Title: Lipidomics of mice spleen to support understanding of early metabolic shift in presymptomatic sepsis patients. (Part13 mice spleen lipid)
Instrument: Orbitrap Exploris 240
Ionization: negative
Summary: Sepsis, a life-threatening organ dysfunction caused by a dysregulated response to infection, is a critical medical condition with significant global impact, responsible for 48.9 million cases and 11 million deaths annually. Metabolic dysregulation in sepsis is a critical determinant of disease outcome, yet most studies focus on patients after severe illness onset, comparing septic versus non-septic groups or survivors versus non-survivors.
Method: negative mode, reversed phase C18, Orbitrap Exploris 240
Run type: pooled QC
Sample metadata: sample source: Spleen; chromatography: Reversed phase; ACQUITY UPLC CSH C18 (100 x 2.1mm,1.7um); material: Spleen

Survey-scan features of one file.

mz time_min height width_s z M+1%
867.517 4.34 2.8e5 5 1 51
854.497 4.34 2.1e5 5 1 56
257.819 4.34 2.0e5 41 - -
799.129 4.34 1.7e5 3 - -
798.128 4.34 1.1e5 7 - -
574.451 4.35 1.6e5 4 1 39
225.897 4.35 1.3e5 56 - -
789.144 4.35 1.1e5 8 1 73
675.096 4.35 9.2e4 4 - -
819.517 4.36 4.5e5 5 1 42
242.898 4.36 9.3e4 52 - -
924.037 4.37 3.3e5 7 1 75
909.110 4.37 9.4e4 7 1 45
914.009 4.40 6.2e5 7 1 77
905.112 4.40 5.7e5 7 1 74
803.104 4.40 2.3e5 5 - -
903.980 4.40 1.5e5 7 1 78
938.090 4.40 1.0e5 6 1 71
905.977 4.41 2.3e5 7 1 62
804.105 4.41 2.1e5 5 1 62
297.869 4.41 1.1e5 35 - -
930.058 4.41 9.6e4 7 - -
831.113 4.42 5.5e5 7 1 62
850.037 4.42 5.0e5 9 1 67
860.065 4.42 3.1e5 9 1 80
818.066 4.42 2.5e5 8 1 67
886.014 4.42 1.1e5 4 1 58
824.145 4.42 9.9e4 10 1 69
828.095 4.42 8.9e4 9 1 69
259.816 4.42 8.9e4 40 - -
875.142 4.43 4.0e5 9 1 84
799.142 4.43 2.9e5 7 - -
797.125 4.43 2.2e5 9 - -
674.098 4.43 2.1e5 9 - -
837.489 4.43 1.9e5 5 1 48
203.074 4.43 1.0e5 5 - -
899.460 4.43 9.5e4 5 1 48
784.049 4.44 4.6e5 5 1 62
203.087 4.44 2.5e5 9 - -
639.128 4.44 1.8e5 4 1 48
805.078 4.44 1.2e5 3 1 71
798.101 4.44 1.1e5 4 - -
683.135 4.44 1.1e5 4 1 62
346.018 4.44 1.0e5 40 - -
718.995 4.44 9.3e4 5 - -
739.010 4.44 9.1e4 4 - -
753.964 4.45 6.2e5 5 1 60
788.074 4.45 4.3e5 5 1 72
824.003 4.45 3.1e5 4 1 71
786.998 4.45 1.9e5 5 1 65
778.048 4.45 1.8e5 5 1 78
761.996 4.45 1.7e5 5 1 60
593.122 4.45 1.7e5 4 1 51
769.148 4.45 1.5e5 5 1 77
817.970 4.45 1.4e5 4 1 51
772.026 4.45 1.2e5 4 1 69
722.050 4.45 1.2e5 4 1 71
834.033 4.45 1.1e5 3 1 61
720.993 4.45 9.3e4 5 1 54
695.130 4.46 3.1e5 5 1 53
780.044 4.46 2.9e5 5 1 66
813.975 4.46 2.7e5 5 1 64
714.054 4.46 1.6e5 5 1 46
905.519 4.46 1.4e5 5 1 52
704.025 4.47 2.2e5 5 1 49
768.295 4.47 1.3e5 5 1 48
618.477 4.49 1.7e5 5 1 35
346.177 4.50 3.0e5 5 1 21
207.837 4.52 4.2e5 40 - -
231.917 4.52 1.1e5 56 1 13
209.834 4.56 1.4e5 40 - -
843.517 4.58 2.5e5 5 1 49
819.518 4.58 1.6e5 5 1 49
830.497 4.62 1.7e5 6 1 58
848.058 4.62 1.2e5 7 1 76
858.087 4.64 1.3e5 5 1 69
221.842 4.66 4.4e5 42 - -
261.892 4.66 2.1e5 39 - -
303.939 4.66 1.2e5 16 - -
223.839 4.66 9.0e4 41 - -
869.533 4.67 4.4e5 6 1 55
205.840 4.67 4.3e5 40 - -
229.920 4.67 1.7e5 56 - -
263.889 4.67 1.4e5 39 - -
239.949 4.67 1.4e5 55 - -
204.974 4.67 1.1e5 40 - -
881.518 4.68 2.0e5 6 1 52
299.866 4.69 9.0e4 38 - -
695.130 4.70 2.0e5 3 1 45
706.023 4.70 1.4e5 3 - -
704.025 4.72 1.3e5 3 - -
906.062 4.75 4.6e5 8 - -
880.060 4.75 3.6e5 8 1 82
847.161 4.75 3.3e5 5 1 83
203.074 4.75 2.5e5 6 - -
952.095 4.75 2.1e5 6 - -
917.167 4.75 2.0e5 8 - -
916.090 4.75 1.9e5 8 1 73
847.086 4.75 1.9e5 6 1 77
943.146 4.75 1.8e5 6 - -
